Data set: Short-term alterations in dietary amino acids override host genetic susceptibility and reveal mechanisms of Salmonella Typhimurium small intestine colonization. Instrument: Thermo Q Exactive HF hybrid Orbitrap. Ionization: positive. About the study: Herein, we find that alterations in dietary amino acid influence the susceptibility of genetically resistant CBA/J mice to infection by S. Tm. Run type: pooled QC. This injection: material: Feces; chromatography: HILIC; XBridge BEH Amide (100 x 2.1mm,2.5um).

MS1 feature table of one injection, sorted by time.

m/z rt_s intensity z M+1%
74.0964 571 3.0e6 - -
85.0288 571 1.3e6 - -
431.2613 571 1.2e6 - -
298.1511 571 7.9e5 1 13
496.2514 571 5.1e5 1 26
97.0286 571 1.2e6 - -
725.2459 572 7.7e5 - -
373.2194 572 4.5e5 - -
387.1986 572 7.0e5 - -
487.2878 572 5.5e5 - -
472.2451 572 4.9e5 2 52
718.9040 572 6.4e5 1 44
203.1027 572 4.6e5 - -
549.2136 572 4.5e5 - -
475.2877 573 5.8e5 1 25
360.1500 573 2.4e6 1 15
416.2142 573 1.5e6 1 19
145.0496 573 1.3e6 - -
506.1800 573 1.2e6 1 30
454.2411 573 9.8e5 - -
404.2506 573 5.2e5 - -
222.6558 573 5.2e5 2 23
289.0917 573 4.9e5 - -
376.1462 573 4.6e5 - -
134.0448 573 4.2e5 - -
74.0964 573 3.0e6 - -
97.0286 573 1.8e6 - -
127.0390 573 1.3e6 1 9
487.1657 573 9.0e5 1 25
130.5480 573 6.7e5 - -
278.0872 573 1.9e6 - -
361.2082 573 1.6e6 1 18
163.0602 574 2.6e6 - -
85.0289 574 2.4e6 - -
344.1269 574 1.2e6 - -
385.2194 574 8.0e5 - -
386.2394 574 4.1e5 - -
307.1025 574 4.0e5 - -
406.1456 574 2.2e6 1 16
247.1402 574 2.1e6 1 11
219.1533 574 1.4e6 - -
356.1565 574 1.3e6 1 18
359.2036 574 1.1e6 - -
193.1136 574 6.6e5 - -
837.8897 574 6.2e5 2 71
280.1391 574 5.9e5 - -
109.0284 574 4.7e5 - -
774.9094 574 4.0e5 2 70
282.1184 574 9.2e5 1 16
260.0531 574 8.0e5 - -
695.3597 574 6.8e5 - -
1028.3775 574 5.4e5 1 25
248.0879 574 4.1e5 - -
476.2720 574 1.2e6 1 19
389.2144 574 1.0e6 1 19
726.2676 574 4.7e5 - -
340.1617 575 7.3e5 - -
397.2560 575 6.0e5 1 19
74.0964 575 2.8e6 - -
130.0864 575 1.2e6 - -
278.1235 575 9.4e5 - -
220.0817 575 5.8e5 - -
444.1712 575 4.4e5 - -
146.1289 575 6.5e5 - -
408.2346 575 6.4e5 2 28
367.1724 575 6.3e5 1 22
274.1397 576 2.1e6 - -
462.2874 576 1.9e6 2 56
328.1391 576 5.8e5 - -
416.2503 576 5.5e5 - -
383.2038 576 5.1e5 1 22
695.8608 576 4.1e5 - -
458.1995 576 6.6e5 1 21
319.1975 576 4.6e5 - -
341.1566 577 9.1e5 - -
402.2346 577 5.2e5 - -
488.2827 577 4.4e5 1 22
289.1871 577 3.1e6 1 12
74.0964 577 2.9e6 - -
438.2348 577 5.5e5 - -
408.7631 577 4.4e5 2 39
303.1776 578 1.0e6 - -
386.2145 578 9.9e5 1 16
365.1818 578 4.6e5 - -
586.2893 578 3.1e6 2 64
381.1881 578 5.5e5 1 20
685.3754 578 5.5e5 2 78
431.2361 578 5.5e5 - -
400.2306 578 4.6e5 - -
787.4320 578 3.9e5 - -
700.3261 579 7.1e5 - -
328.1615 579 5.0e5 - -
415.2426 579 5.6e5 2 46
445.2770 579 4.4e5 1 21
319.1249 580 7.7e5 1 12
462.2564 580 5.6e5 1 27
359.1924 580 5.2e5 - -
475.2506 580 4.8e5 1 21
513.3088 580 3.8e5 2 49
347.2039 580 4.3e5 - -
